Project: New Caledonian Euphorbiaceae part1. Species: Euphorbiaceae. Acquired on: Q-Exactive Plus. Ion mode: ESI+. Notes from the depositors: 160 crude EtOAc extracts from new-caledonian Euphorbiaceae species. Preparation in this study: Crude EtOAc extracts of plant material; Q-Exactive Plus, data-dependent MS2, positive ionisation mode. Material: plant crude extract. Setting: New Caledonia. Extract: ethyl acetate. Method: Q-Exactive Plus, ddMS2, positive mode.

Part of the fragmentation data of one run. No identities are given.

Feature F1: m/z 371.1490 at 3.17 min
64.0635 = 406
107.0492 = 323
137.0594 = 375
167.0701 = 1000
187.0750 = 318
189.0545 = 302
217.0492 = 701
265.0851 = 310
311.0902 = 324
339.1214 = 448

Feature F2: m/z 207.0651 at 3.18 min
91.0546 = 305
119.0492 = 869
136.0517 = 133
147.0439 = 794
151.0752 = 237
164.0465 = 463
175.0388 = 475
179.0701 = 572
192.0414 = 311
207.0649 = 1000

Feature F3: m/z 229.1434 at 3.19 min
67.0549 = 239
81.0702 = 341
105.0700 = 208
109.1014 = 348
119.0859 = 219
123.1168 = 257
147.1167 = 1000
157.1009 = 263
165.1273 = 322
175.1112 = 274

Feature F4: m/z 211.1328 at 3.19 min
67.0548 = 343
81.0703 = 938
91.0546 = 398
105.0701 = 560
119.0856 = 594
121.1012 = 330
123.1168 = 410
147.1167 = 1000
157.1010 = 371
175.1116 = 299

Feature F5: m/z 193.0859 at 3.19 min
91.0545 = 154
105.0701 = 749
119.0856 = 178
133.0647 = 981
133.1011 = 287
147.1166 = 458
157.1010 = 364
161.0595 = 1000
175.1116 = 537
193.0857 = 361

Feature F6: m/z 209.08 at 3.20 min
55.0185 = 185
91.0546 = 163
93.0338 = 273
93.0701 = 186
106.0415 = 505
121.0649 = 714
125.0596 = 217
149.0596 = 1000
177.0546 = 480
209.0809 = 184

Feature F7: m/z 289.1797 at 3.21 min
121.1014 = 31
135.0441 = 66
135.0801 = 20
159.0805 = 25
161.0958 = 47
175.0753 = 23
185.0958 = 122
187.1118 = 19
199.1121 = 21
289.1794 = 1000

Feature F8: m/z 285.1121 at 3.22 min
81.0702 = 51
161.0596 = 154
193.0647 = 56
197.0959 = 77
221.0594 = 273
225.0909 = 330
238.0623 = 53
253.0856 = 1000
254.0897 = 161
285.1115 = 158

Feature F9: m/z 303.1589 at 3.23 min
109.1014 = 129
114.0912 = 57
137.0959 = 101
145.0645 = 157
151.0388 = 594
151.1116 = 116
179.1067 = 54
201.0904 = 95
217.0856 = 75
303.1586 = 1000

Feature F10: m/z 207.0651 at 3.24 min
91.0546 = 304
119.0492 = 782
136.0517 = 144
147.0439 = 736
151.0751 = 255
164.0465 = 467
175.0388 = 437
179.0700 = 527
192.0415 = 303
207.0649 = 1000

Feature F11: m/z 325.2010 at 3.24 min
57.0341 = 580
81.0339 = 445
81.0703 = 500
95.0496 = 486
95.0858 = 475
97.1014 = 473
109.0650 = 445
121.0649 = 1000
125.0961 = 434
133.0279 = 406

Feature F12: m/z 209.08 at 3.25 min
91.0546 = 159
93.0338 = 245
93.0701 = 171
106.0415 = 485
121.0648 = 726
125.0596 = 229
149.0595 = 1000
153.0907 = 152
177.0544 = 456
209.0807 = 193

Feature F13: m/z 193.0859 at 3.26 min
105.0701 = 791
115.0541 = 83
133.0647 = 922
133.1013 = 96
134.0680 = 58
143.0600 = 62
161.0595 = 1000
162.0628 = 72
165.0904 = 70
193.0857 = 424

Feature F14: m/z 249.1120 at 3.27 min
129.0701 = 244
131.0854 = 366
159.0801 = 734
161.0959 = 317
171.0802 = 194
187.0752 = 539
189.0907 = 297
204.0776 = 322
231.1010 = 232
249.1117 = 1000

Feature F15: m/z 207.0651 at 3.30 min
91.0545 = 433
109.0285 = 487
119.0492 = 824
147.0438 = 784
151.0751 = 272
164.0465 = 476
175.0387 = 441
179.0700 = 560
192.0414 = 310
207.0649 = 1000

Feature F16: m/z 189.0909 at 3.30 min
67.0548 = 238
91.0545 = 248
107.0493 = 276
109.0286 = 181
123.0440 = 146
133.1009 = 217
143.0854 = 321
161.0958 = 509
171.0801 = 410
189.0907 = 1000

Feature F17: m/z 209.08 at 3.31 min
91.0546 = 192
93.0337 = 269
93.0702 = 215
106.0415 = 483
121.0648 = 729
125.0597 = 216
149.0595 = 1000
177.0545 = 508
203.9379 = 208
209.0805 = 240

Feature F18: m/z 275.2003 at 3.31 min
81.0702 = 446
91.0545 = 364
93.0701 = 351
95.0858 = 378
105.0701 = 749
107.0856 = 353
119.0856 = 670
133.1010 = 859
147.1166 = 672
275.1999 = 1000

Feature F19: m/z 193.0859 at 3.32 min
79.0547 = 74
105.0701 = 785
115.0544 = 107
133.0648 = 923
133.1011 = 117
134.0677 = 80
161.0595 = 1000
162.0632 = 78
165.0908 = 71
193.0858 = 420

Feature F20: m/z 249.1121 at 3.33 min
129.0698 = 224
131.0855 = 288
159.0802 = 711
161.0954 = 204
171.0804 = 166
187.0752 = 463
189.0907 = 252
204.0779 = 312
231.1010 = 181
249.1119 = 1000

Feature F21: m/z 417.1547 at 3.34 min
64.0637 = 66
107.0494 = 82
167.0701 = 1000
168.0735 = 66
173.0595 = 237
181.0493 = 543
191.0699 = 118
205.0860 = 50
233.0802 = 51
417.1543 = 65

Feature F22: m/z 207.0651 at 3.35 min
91.0546 = 295
119.0492 = 735
136.0517 = 129
147.0439 = 743
151.0751 = 276
164.0466 = 490
175.0388 = 396
179.0701 = 595
192.0415 = 299
207.0650 = 1000

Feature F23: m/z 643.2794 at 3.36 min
145.0282 = 70
167.0701 = 128
177.0544 = 421
181.0494 = 113
191.0700 = 76
305.1743 = 1000
306.1774 = 103

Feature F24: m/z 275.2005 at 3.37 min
81.0703 = 453
91.0545 = 487
93.0701 = 373
105.0701 = 776
107.0857 = 402
119.0856 = 847
133.1010 = 953
145.1010 = 351
147.1167 = 709
275.2000 = 1000

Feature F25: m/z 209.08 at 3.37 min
91.0546 = 189
93.0338 = 273
106.0415 = 523
121.0648 = 798
125.0598 = 210
149.0595 = 1000
153.0908 = 189
177.0544 = 539
203.9381 = 246
209.0807 = 220

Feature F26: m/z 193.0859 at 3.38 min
105.0701 = 733
107.0856 = 98
115.0543 = 113
119.0858 = 80
133.0647 = 949
133.1010 = 192
135.1166 = 374
161.0595 = 1000
175.1480 = 161
193.0858 = 362

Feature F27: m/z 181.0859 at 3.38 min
69.0340 = 82
91.0546 = 41
93.0702 = 114
121.0648 = 138
125.0961 = 44
135.0803 = 68
149.0596 = 80
153.0907 = 53
163.0751 = 66
181.0856 = 1000

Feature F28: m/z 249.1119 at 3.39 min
129.0700 = 193
131.0854 = 452
157.0647 = 163
159.0802 = 755
161.0961 = 247
187.0751 = 568
189.0906 = 344
204.0776 = 377
231.1016 = 282
249.1117 = 1000

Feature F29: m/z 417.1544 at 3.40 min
64.0671 = 95
107.0492 = 75
114.0914 = 148
167.0700 = 1000
168.0732 = 62
173.0595 = 219
181.0492 = 510
191.0702 = 113
205.0854 = 56
417.1557 = 76

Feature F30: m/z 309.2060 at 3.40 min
81.0703 = 765
93.0704 = 709
95.0860 = 812
97.1014 = 452
107.0858 = 480
109.1014 = 490
119.0855 = 481
137.0960 = 522
147.0440 = 1000
277.0846 = 612
